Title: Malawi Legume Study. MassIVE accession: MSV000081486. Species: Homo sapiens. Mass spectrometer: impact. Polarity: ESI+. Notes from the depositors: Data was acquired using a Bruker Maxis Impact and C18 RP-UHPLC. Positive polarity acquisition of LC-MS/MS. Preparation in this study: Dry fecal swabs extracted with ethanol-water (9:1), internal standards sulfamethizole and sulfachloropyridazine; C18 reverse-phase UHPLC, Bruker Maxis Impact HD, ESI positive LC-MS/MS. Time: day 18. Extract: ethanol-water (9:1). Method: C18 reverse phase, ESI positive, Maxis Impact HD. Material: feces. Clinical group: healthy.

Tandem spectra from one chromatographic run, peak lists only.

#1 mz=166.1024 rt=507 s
m/z = 166.100 124.089 125.088 148.090 84.045 125.073 122.067 107.064 108.067 126.068 139.127 83.060 81.045
abundance = 100.00 93.26 11.41 9.06 8.21 6.08 5.65 5.01 4.16 3.63 3.20 3.09 2.98

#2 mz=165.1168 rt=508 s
m/z = 124.087 148.088 84.045 133.105 125.067 83.064 124.064 109.002 120.084 147.062 107.060 149.095 124.143 149.069
abundance = 100.00 21.95 12.76 6.94 6.00 5.25 4.88 4.50 4.50 4.50 3.94 3.94 3.75 3.19

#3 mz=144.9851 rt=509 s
m/z = 121.967 131.960 123.963 86.059 104.046
abundance = 100.00 17.32 6.00 3.60 3.26

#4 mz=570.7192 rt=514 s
m/z = 570.719 568.567 215.149 273.177 300.291 233.174 331.215 267.181 459.313 556.226 284.829 560.822 568.467 315.189 351.726 200.122 489.876 298.025 337.101 424.741 567.337 81.030
abundance = 100.00 39.50 22.50 16.11 14.89 12.46 11.85 11.55 10.94 10.94 10.64 10.33 10.33 9.73 9.42 9.12 8.81 8.51 8.21 8.21 8.21 7.90

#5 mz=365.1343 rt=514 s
m/z = 365.135 90.976 227.971 184.882 123.041 338.907 101.060 193.087 209.078 363.372 152.003 248.996 293.140 234.130 226.947 236.086 285.299 295.895 124.038 222.092 158.963 174.994
abundance = 100.00 14.54 6.55 6.23 5.59 4.79 4.47 4.47 4.31 4.31 3.99 3.99 3.99 3.83 3.35 3.35 3.35 3.35 3.20 3.20 3.03 3.03

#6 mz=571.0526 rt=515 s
m/z = 571.056 186.122 568.566 300.288 117.091 569.250 244.173 292.214 458.803 177.151 185.995 175.127 247.839 425.217 428.318 99.082 119.082 303.213 478.384 157.127 200.955 267.176
abundance = 100.00 20.55 13.18 11.60 9.84 6.68 6.50 6.50 6.15 5.98 5.98 5.62 5.62 5.62 5.45 5.27 5.27 5.27 5.27 5.10 5.10 5.10

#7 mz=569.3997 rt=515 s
m/z = 117.091 247.824 284.812 282.277 181.084 291.220 99.080 421.331 567.578 226.954 567.344 286.858 375.365 441.926 563.392 284.912 155.064 358.733 310.316 336.960 514.823 530.956
abundance = 100.00 93.51 72.71 68.85 66.21 63.62 62.35 62.35 59.72 50.63 50.63 46.75 46.75 46.75 41.55 38.96 37.67 37.67 36.35 36.35 36.35 36.35

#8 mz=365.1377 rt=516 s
m/z = 365.135 184.890 284.306 363.243 226.953 243.103 233.031 82.027 252.171 320.867 303.969 252.882 222.977 347.153 363.186 158.965 89.040 140.073 184.045 237.110 190.019 295.120
abundance = 100.00 8.63 6.62 5.20 4.61 4.49 4.25 4.02 3.67 3.55 3.43 3.31 3.07 3.07 2.96 2.72 2.48 2.48 2.48 2.36 2.13 2.13

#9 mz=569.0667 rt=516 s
m/z = 186.130 285.279 184.894 233.179 80.953 244.166 175.137 158.965 99.082 505.349 362.922 284.291 566.554 187.131 215.155 247.837 403.265 533.478 254.929 380.249 312.288 360.963
abundance = 100.00 92.71 87.84 76.82 67.07 63.45 62.19 60.99 56.11 48.79 45.12 42.68 42.68 40.25 40.25 40.25 39.04 35.37 34.16 34.16 32.93 32.93

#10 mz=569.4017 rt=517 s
m/z = 81.032 215.146 117.091 186.125 184.890 244.170 567.564 567.255 199.181 566.572 181.084 216.156 85.107 175.134 281.287 429.288 433.334 171.122 134.101 206.943 311.296 228.864
abundance = 100.00 66.41 62.50 58.59 39.84 38.28 38.28 35.94 33.59 33.59 32.81 32.81 31.25 31.25 28.91 28.12 27.34 26.56 25.78 25.00 25.00 22.66

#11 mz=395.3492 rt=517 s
m/z = 395.348 90.977 190.019 393.182 85.018 172.999 354.325 205.016 267.074 287.158 226.951 311.089 335.119 91.108 179.064 357.797 380.320 307.120 377.348 195.977 262.867 304.051
abundance = 100.00 24.18 15.69 14.05 9.80 9.48 9.15 8.83 8.50 8.50 8.17 7.84 7.84 7.51 7.19 7.19 7.19 6.86 6.86 6.54 6.54 6.54

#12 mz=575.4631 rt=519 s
m/z = 575.466 295.226 321.246 184.888 573.383 175.134 401.332 436.895 309.244 573.332 137.058 379.871 206.044 226.953 252.877 573.288 175.004 269.955 279.236 280.296 410.772 533.511
abundance = 100.00 17.33 11.24 9.84 8.67 8.20 7.26 7.26 7.03 7.03 6.09 6.09 5.86 5.86 5.62 5.62 5.39 5.39 5.39 5.39 5.39 5.39

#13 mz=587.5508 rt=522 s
m/z = 587.547 299.141 300.139 215.153 253.036 495.863 331.017 515.475 548.985 169.031 196.120 499.247 299.026 310.318 399.121 445.293 343.174 81.034 585.403 80.949 184.887 206.093
abundance = 100.00 88.53 25.17 8.21 6.57 6.57 6.38 5.84 5.66 5.47 5.47 5.47 5.29 5.29 5.29 5.29 5.11 4.93 4.93 4.56 4.56 4.56

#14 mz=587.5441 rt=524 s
m/z = 587.548 299.141 300.144 585.919 117.094 186.122 331.228 175.132 286.874 303.225 226.954 403.652 585.376 81.030 185.888 284.290 280.265 294.910 441.276 271.150 581.581 414.895
abundance = 100.00 40.43 11.04 7.52 6.95 5.52 4.76 4.38 4.28 3.99 3.81 3.81 3.81 3.71 3.62 3.62 3.52 3.52 3.52 3.23 3.23 3.14

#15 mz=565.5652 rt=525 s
m/z = 282.281 310.314 565.573 563.375 327.339 158.963 281.292 309.321 283.280 311.309 352.799 145.087 438.295 338.105 168.043 253.152 362.923 505.695 563.467 228.817 226.952 531.525
abundance = 100.00 94.82 83.89 42.09 32.20 20.52 18.70 18.70 17.14 13.50 12.47 10.65 9.87 9.61 9.35 9.35 9.35 9.09 9.09 8.57 8.05 8.05

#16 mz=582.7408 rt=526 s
m/z = 299.141 580.464 579.458 300.146 200.117 264.268 175.132 186.129 157.106 184.885 163.148 252.876 90.981 87.041 115.073 371.243 443.227 197.109 364.248 564.567 248.172 112.092
abundance = 100.00 30.88 29.83 18.32 15.19 15.19 13.61 10.99 10.47 10.47 10.21 9.95 9.16 8.90 8.90 8.90 8.64 8.37 8.37 8.37 8.12 7.86

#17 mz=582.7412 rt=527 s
m/z = 299.140 87.047 117.088 263.239 282.253 81.032 264.238 244.159 302.217 186.122 351.233 285.864 161.098 273.189 264.267 195.969 233.170 351.730 402.232 242.854 483.326 504.660
abundance = 100.00 29.37 27.00 26.71 19.29 18.10 15.43 15.14 14.83 14.54 14.54 13.35 12.16 12.16 11.87 11.57 10.98 10.98 10.98 10.68 10.68 10.68

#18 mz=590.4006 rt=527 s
m/z = 587.549 590.401 588.552 81.030 117.092 186.120 587.478 588.399 175.133 576.565 215.145 244.166 247.830 233.177 264.263 331.225
abundance = 100.00 89.54 40.73 12.60 12.60 11.36 6.78 6.40 5.73 5.59 5.54 4.87 4.01 3.63 3.63 3.63

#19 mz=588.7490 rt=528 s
m/z = 299.137 186.123 81.031 233.175 175.134 273.188 302.709 115.075 300.145 331.217 291.211 545.377 585.545 184.889 244.167 575.539 586.272 198.074 75.043
abundance = 100.00 83.03 77.77 56.16 52.63 49.13 43.86 37.43 36.85 31.01 29.82 29.82 29.24 27.48 27.48 27.48 26.90 26.32 24.57

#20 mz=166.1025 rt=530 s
m/z = 124.087 148.087 125.073 107.061 85.049 108.063 80.948 84.042 120.078
abundance = 100.00 13.89 12.95 5.39 4.46 4.46 3.32 3.01 3.01

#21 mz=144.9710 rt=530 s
m/z = 121.966 131.963 104.046
abundance = 100.00 10.61 3.21

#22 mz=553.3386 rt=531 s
m/z = 497.280 550.633 551.632 498.281 551.350 550.710 252.878 415.337 441.218 551.443 184.893 550.881 222.164 346.818 551.592 341.018 551.529 317.876 513.997 236.934 414.770 535.460
abundance = 100.00 96.88 33.13 28.76 18.13 12.82 11.56 11.56 10.94 10.63 10.00 10.00 9.38 9.38 9.38 8.75 8.75 8.44 8.44 8.12 8.12 8.12

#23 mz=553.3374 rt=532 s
m/z = 550.631 497.285 553.340 498.288 551.625 550.475 87.042 551.665 298.348 551.352 237.955 550.557 130.100 441.206 498.240 258.164 310.050 338.178 261.155 382.124 550.435 190.914
abundance = 100.00 74.71 66.85 33.74 21.08 15.06 14.16 14.16 13.26 12.05 11.15 11.15 9.94 9.94 9.64 8.73 8.73 8.44 8.13 8.13 8.13 7.83

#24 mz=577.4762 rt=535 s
m/z = 577.476 282.281 236.239 574.482 101.070 575.489 283.285 106.105 575.390 264.267 379.779 80.948 575.434 129.982 186.124 203.179 575.071 186.093 575.976 87.045 293.204 316.198
abundance = 100.00 47.24 31.91 21.47 19.32 17.79 13.50 13.20 13.20 10.43 9.81 9.51 9.51 8.89 8.89 8.89 8.89 8.59 8.59 8.28 8.28 8.28

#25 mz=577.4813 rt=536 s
m/z = 577.479 574.478 295.227 575.487 236.236 101.071 323.252 282.280 575.426 264.266 575.931 324.292 283.291 575.389 117.089 293.144 267.051 245.237 309.343 299.302 574.531 269.135
abundance = 100.00 15.37 10.36 10.36 10.24 8.26 8.03 7.92 6.87 6.52 6.05 5.94 5.36 5.36 4.66 4.54 3.84 3.73 3.73 3.61 3.61 3.49

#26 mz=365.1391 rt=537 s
m/z = 365.137 226.948 90.978 193.086 184.890 158.972 254.252 126.025 142.965 224.001 338.895 191.014 298.989 265.111 297.984 90.963 309.201 123.040 151.101 170.025 195.119 179.181
abundance = 100.00 13.89 9.48 4.63 4.52 4.19 3.53 3.31 3.20 3.20 2.98 2.87 2.87 2.76 2.65 2.31 2.31 2.20 2.20 2.20 2.20 2.10

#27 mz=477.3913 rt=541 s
m/z = 477.395 337.104 158.964 140.975 475.308 475.264 80.023 226.952 139.095 343.766 131.127 305.237 149.139 293.135 396.167 190.972 295.898 153.049 310.971 475.363 475.397 342.030
abundance = 100.00 21.74 13.05 10.07 9.84 8.92 8.24 8.01 7.55 7.32 7.09 7.09 6.41 6.41 6.41 6.18 6.18 5.95 5.95 5.95 5.95 5.72

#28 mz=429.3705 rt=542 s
m/z = 427.301 165.091 90.976 226.954 177.092 83.084 284.816 258.003 189.116 298.348 158.962 183.095 427.263 95.085 219.132 391.258 190.899 256.139 175.104 184.890 166.100 249.257
abundance = 100.00 84.33 60.66 51.53 33.22 21.00 15.27 14.12 13.74 13.36 12.21 12.21 12.21 11.83 11.83 11.83 11.45 11.07 9.54 9.54 9.16 9.16

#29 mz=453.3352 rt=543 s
m/z = 453.330 187.038 195.971 88.876 451.275 216.926 87.048 367.224 218.918 451.358 251.091 163.135 221.111 368.350 205.052 417.816 188.037 316.159 80.947 149.135 158.961 281.144
abundance = 100.00 77.98 15.92 11.41 10.08 9.55 9.28 8.75 8.49 8.22 7.96 7.43 7.43 7.43 7.16 7.16 6.90 6.63 6.37 6.37 6.37 6.37

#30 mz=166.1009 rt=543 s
m/z = 166.099 124.087 125.080 148.088 83.061
abundance = 100.00 86.18 11.66 6.88 3.91

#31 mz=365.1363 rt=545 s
m/z = 365.136 90.977 363.005 184.891 245.117 191.070 363.303 173.010 226.948 163.074 265.103 158.969 208.977 274.905 101.060 283.043 149.063 249.111 305.165 252.874 195.977 326.176
abundance = 100.00 10.29 4.62 3.31 3.14 3.05 3.05 2.62 2.62 2.44 2.44 2.35 2.27 2.27 2.18 2.18 2.09 2.09 2.09 1.83 1.66 1.66

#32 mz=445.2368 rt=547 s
m/z = 443.333 445.234 139.079 252.875 93.070 259.041 315.115 183.060 393.227 237.145 90.980 97.107 167.101 372.322 184.903 389.013 443.143 117.058 386.290 399.216 424.313 443.236
abundance = 100.00 77.88 13.11 9.20 8.03 7.83 7.43 7.24 6.26 6.07 5.87 5.48 5.48 5.48 5.28 5.09 5.09 4.89 4.89 4.89 4.89 4.89

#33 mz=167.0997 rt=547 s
m/z = 124.086 167.104 125.082 151.013 82.025 126.065 124.113 123.926
abundance = 100.00 34.72 20.11 10.91 4.80 4.50 3.80 3.10

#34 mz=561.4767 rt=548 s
m/z = 559.519 559.376 282.280 158.964 310.313 359.944 525.385 309.330 327.343 386.927 82.943 226.951 153.060 503.414 515.289 417.457 168.040 185.161 443.052 559.831 349.162 389.906
abundance = 100.00 80.86 65.97 31.30 30.10 16.11 16.11 15.50 14.59 12.77 12.16 12.16 11.55 10.33 10.33 9.42 9.12 9.12 9.12 9.12 8.81 8.81

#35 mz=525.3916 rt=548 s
m/z = 525.386 325.209 245.152 523.607 513.049 263.955 190.904 523.303 113.134 285.806 182.170 291.211 319.132 325.152 462.928 195.099 331.942 183.211 523.544 523.364 189.047 304.845
abundance = 100.00 38.43 27.17 18.21 13.59 13.00 12.14 10.11 9.54 8.67 8.38 8.38 8.38 8.38 8.38 8.09 8.09 7.81 7.81 7.51 7.23 6.93

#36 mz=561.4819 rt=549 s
m/z = 559.383 559.521 525.399 310.304 561.488 80.948 245.142 282.288 299.308 226.953 148.091 279.237 526.396 326.879 190.904 495.190 330.380 158.968 183.070 429.173 492.893 559.254
abundance = 100.00 45.34 38.43 30.03 22.83 21.92 19.82 19.21 12.92 12.01 11.41 10.51 9.91 9.01 8.41 8.41 8.11 7.81 7.81 7.81 7.81 7.81

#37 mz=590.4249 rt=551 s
m/z = 587.548 588.545 532.470 80.947 587.482 588.910 317.876 588.411 533.475 588.387 235.969 310.303 309.324 569.515 90.974 525.396 300.154 325.210 375.226 423.186 87.980
abundance = 100.00 36.94 23.51 10.27 9.98 8.25 6.91 6.52 6.05 5.95 5.57 4.51 4.32 3.93 3.65 3.55 3.26 3.17 3.17 3.17 3.07

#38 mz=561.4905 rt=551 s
m/z = 561.487 559.378 559.518 310.311 559.301 226.951 515.315 264.270 282.280 309.315 559.426 115.076 559.005 525.388 558.447 233.115 82.942 327.338 559.861 148.013 518.342 494.224
abundance = 100.00 78.22 72.02 35.64 13.87 13.37 13.37 12.38 11.88 11.63 10.64 10.15 9.16 8.66 8.66 8.42 8.17 7.92 7.92 7.67 7.67 7.43

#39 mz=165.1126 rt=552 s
m/z = 124.086 165.111 148.084 125.072 149.081 107.059 83.062 147.098 80.050
abundance = 100.00 46.97 16.02 7.90 6.60 5.30 5.19 4.11 3.25

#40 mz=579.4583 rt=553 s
m/z = 579.459 577.405 379.285 195.971 229.145 191.014 222.918 235.095 87.042 294.885 576.384 152.002 189.125 299.264 338.096 305.998 557.502 153.086 263.938 334.909 138.910 389.171
abundance = 100.00 24.50 20.18 14.70 14.70 12.10 12.10 11.82 10.95 10.95 10.66 9.51 9.51 9.51 9.51 9.22 9.22 8.64 8.64 8.64 8.07 8.07

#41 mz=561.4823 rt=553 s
m/z = 559.517 561.484 559.388 558.486 310.315 158.964 559.317 282.280 333.277 559.868 226.952 337.105 540.542 90.978 311.312 317.874 515.333 379.855 543.478 120.990 447.852 243.951
abundance = 100.00 98.54 60.30 45.39 24.49 24.18 21.49 16.42 15.52 14.63 13.73 11.64 11.64 11.35 11.35 11.35 11.35 10.45 10.15 9.85 9.85 9.55

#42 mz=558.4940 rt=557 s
m/z = 558.487 311.299 515.307 226.957 90.977 556.371 312.306 158.959 87.044 227.037 404.926 361.950 157.116 147.004 555.356 343.157 267.160 333.273 366.208 80.943 117.094 179.034
abundance = 100.00 49.73 33.33 30.15 22.75 21.69 21.17 17.99 17.46 17.46 17.46 16.93 15.87 14.82 14.82 14.28 13.76 13.76 13.76 13.23 13.23 13.23

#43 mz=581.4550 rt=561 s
m/z = 581.453 265.253 578.514 283.268 299.138 579.523 216.921 144.114 263.952 247.239 547.519 579.330 399.938 460.268 197.107 213.195 180.950 301.208 578.614 223.246 287.183 137.136
abundance = 100.00 37.92 33.72 31.62 27.20 16.75 14.65 11.16 10.47 9.53 9.53 9.07 8.61 8.61 8.37 8.37 8.14 7.90 7.90 7.21 7.21 6.98

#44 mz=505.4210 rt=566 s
m/z = 503.282 505.427 457.282 399.240 503.363 439.161 457.242 155.067 187.096 217.114 89.059 229.074 256.247 300.025 502.313 178.102 277.136 297.129 299.064 87.977 458.848 207.135
abundance = 100.00 78.91 13.23 11.77 10.54 8.83 8.83 7.11 7.11 7.11 6.86 6.86 6.62 6.62 6.62 6.37 6.37 6.37 6.37 6.13 6.13 5.88

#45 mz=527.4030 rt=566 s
m/z = 527.406 327.226 250.253 506.499 245.151 507.499 99.083 268.261 525.267 238.251 246.160 482.418 74.890 265.286 329.219 267.796 484.225 116.072 337.102 251.255 263.955 368.950
abundance = 100.00 65.28 62.84 45.00 44.02 20.29 16.63 15.65 15.16 11.74 11.49 11.00 10.02 9.29 8.80 8.56 8.56 8.07 8.07 7.82 7.82 7.82

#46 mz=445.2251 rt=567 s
m/z = 443.334 443.229 443.269 179.068 233.955 389.163 123.045 299.151 174.017 167.065 242.944 256.090 370.261 384.246 443.028 107.966 231.139 253.129 87.976 123.081 139.072 198.020
abundance = 100.00 18.20 10.40 8.20 7.60 6.80 5.60 5.60 5.40 5.20 5.20 4.80 4.80 4.80 4.80 4.60 4.60 4.60 4.40 4.40 4.40 4.40

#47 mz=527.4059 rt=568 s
m/z = 527.403 327.227 245.150 250.253 506.485 328.228 246.154 251.262 507.489 235.976 525.864 525.342 268.265 245.121 525.289 524.321 326.158 525.448 357.317 524.841 483.791 260.182
abundance = 100.00 51.95 26.20 14.65 10.27 8.27 6.71 5.27 4.16 2.55 2.39 2.33 2.16 2.11 2.11 1.89 1.83 1.78 1.72 1.72 1.66 1.61

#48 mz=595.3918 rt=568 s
m/z = 527.407 327.229 245.150 528.410 328.232 529.412 311.298 312.295 528.350 95.085 146.916 293.946 122.106 528.029 313.298 328.177 206.206 311.352 243.215 135.105 324.300 246.133
abundance = 100.00 56.20 40.82 26.17 20.20 13.37 9.95 8.25 7.54 6.83 5.98 5.83 5.26 5.26 5.12 4.98 4.84 4.55 4.27 4.13 4.13 3.98

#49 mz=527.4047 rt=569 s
m/z = 527.405 327.230 245.150 328.232 250.253 246.153 508.511 329.234 506.494 250.180 524.321 251.264 525.274 83.085 146.889 524.800 281.137 510.398 507.497 269.286 461.420 330.243
abundance = 100.00 51.66 22.92 19.13 9.84 6.94 5.33 3.79 3.47 3.23 3.07 2.82 2.82 2.66 2.34 2.34 2.26 2.26 2.18 2.10 2.10 2.02

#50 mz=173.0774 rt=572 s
m/z = 173.079 117.057 130.061 131.071 134.070 131.092 157.075 113.059
abundance = 100.00 5.68 4.74 4.74 4.54 4.17 3.98 3.22

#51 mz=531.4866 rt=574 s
m/z = 531.487 226.951 90.978 158.959 529.376 136.088 529.243 403.991 436.945 227.957 134.105 486.971 237.225 125.097 189.014 363.979 496.433 473.284 157.121 268.124 365.146 491.180
abundance = 100.00 5.44 2.56 2.38 2.35 1.49 1.49 1.46 1.42 1.35 1.32 1.32 1.28 1.14 1.10 1.10 1.10 1.07 1.03 1.03 1.03 1.03

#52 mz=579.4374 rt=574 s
m/z = 579.434 299.198 325.211 576.412 326.219 297.178 327.223 577.499 87.045 99.080 213.977 399.923 145.084 576.843 515.366 291.168 229.138 300.908 280.271 577.356 299.123 157.122
abundance = 100.00 55.27 52.44 24.50 22.79 15.95 15.67 14.82 13.11 12.82 12.82 10.54 9.12 8.83 8.54 8.26 7.98 7.98 7.69 7.69 7.41 7.12

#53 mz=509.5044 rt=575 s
m/z = 509.500 282.280 254.251 179.186 271.273 255.250 253.268 263.237 299.302 226.951 281.303 101.070 228.228 369.248 136.119 168.999 195.972 464.050 507.370 283.287 309.333 142.028
abundance = 100.00 98.05 29.44 18.77 16.50 15.21 13.59 12.94 12.94 12.62 11.98 11.33 11.33 11.33 11.00 11.00 10.68 10.36 10.36 10.03 10.03 9.71

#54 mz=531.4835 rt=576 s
m/z = 531.485 226.951 90.976 529.359 158.965 414.968 476.868 147.024 450.278 123.042 195.969 454.950 529.268 216.924 235.956 105.073 256.052 338.098 155.965 367.146 299.019 361.206
abundance = 100.00 19.87 9.43 5.22 4.49 4.30 3.75 3.66 3.48 3.02 3.02 2.93 2.93 2.84 2.84 2.75 2.75 2.75 2.66 2.56 2.47 2.47

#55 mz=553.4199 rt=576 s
m/z = 553.419 550.629 325.212 273.180 551.631 551.320 298.349 274.184 551.397 326.213 297.901 538.522 89.062 195.103 255.122 173.129 524.130 121.103 285.310 321.930 158.962 327.204
abundance = 100.00 86.43 82.23 53.71 41.53 17.16 11.77 10.58 9.38 8.58 7.98 7.18 6.99 6.99 6.99 6.59 6.59 6.38 6.38 6.38 6.19 6.19

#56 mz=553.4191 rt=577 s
m/z = 553.422 550.629 273.180 325.212 551.638 326.215 216.919 298.346 90.979 551.046 229.152 551.349 274.170 547.658 157.081 157.118 250.110 536.486 203.134 206.135 327.209 419.389
abundance = 100.00 26.05 23.52 23.13 14.64 6.58 4.93 3.02 2.96 2.63 2.41 2.41 2.25 2.19 2.08 2.08 2.08 2.08 1.97 1.97 1.97 1.97

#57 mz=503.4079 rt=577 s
m/z = 503.409 501.312 501.232 233.027 458.283 434.779 184.883 369.128 337.116 235.126 151.096 309.143 266.995 401.265 135.068 286.984 400.226 457.271 80.945 195.960 378.921 333.911
abundance = 100.00 32.71 29.44 24.29 21.50 20.56 19.16 16.35 15.88 15.43 14.49 13.54 13.08 13.08 12.15 11.68 11.68 11.68 11.21 11.21 11.21 10.75

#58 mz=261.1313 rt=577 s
m/z = 261.133 90.977 179.159 210.889 126.029 175.023 179.094 131.070 199.098 177.139 205.104
abundance = 100.00 11.80 7.35 7.13 6.68 5.35 5.35 4.68 4.46 4.23 3.56

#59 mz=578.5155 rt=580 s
m/z = 578.512 279.230 576.508 258.159 87.042 188.150 325.214 233.176 299.190 81.034 340.946 263.155 296.353 155.109 179.141 488.338 191.068 219.211 364.944 101.068 117.094 575.382
abundance = 100.00 32.42 15.08 14.32 12.56 11.56 10.80 9.55 9.30 8.80 8.80 8.54 8.54 8.29 8.04 8.04 7.54 7.54 7.54 7.29 7.04 7.04

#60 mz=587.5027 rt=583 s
m/z = 587.508 584.474 585.467 299.140 585.431 545.025 307.150 300.151 585.521 535.174 584.345 584.403 304.225 585.156 145.101 123.014 217.043 339.178 87.042 185.153 225.103 443.272
abundance = 100.00 57.52 21.35 15.01 11.84 10.15 8.67 8.46 7.82 7.40 7.40 7.19 6.76 6.76 6.56 6.34 6.34 6.13 5.92 5.92 5.92 5.92

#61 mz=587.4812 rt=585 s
m/z = 584.474 299.143 300.140 584.439 549.586 585.135 213.185 305.259 584.293 584.380 585.535 527.335 102.070 584.864 123.042 195.058 527.245 157.116 303.203 562.345 584.737 89.060
abundance = 100.00 53.51 29.95 28.67 26.75 22.93 22.30 20.39 20.39 20.39 20.39 19.76 19.11 18.47 17.84 17.84 17.84 16.56 16.56 16.56 16.56 15.93

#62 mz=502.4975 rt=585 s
m/z = 264.271 265.274 499.298 499.248 355.230 457.277 411.275 238.255 378.136 446.377 455.263 124.085 247.232 251.159 310.113 123.091 235.133 251.123 337.256 101.067 198.114 212.096
abundance = 100.00 35.38 28.66 25.61 20.73 18.90 17.08 15.86 15.86 15.86 15.86 15.25 15.25 15.25 15.25 14.64 14.64 14.64 14.64 14.03 12.81 12.81

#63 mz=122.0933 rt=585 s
m/z = 122.097 83.054 79.054 107.047
abundance = 100.00 17.27 15.11 12.23
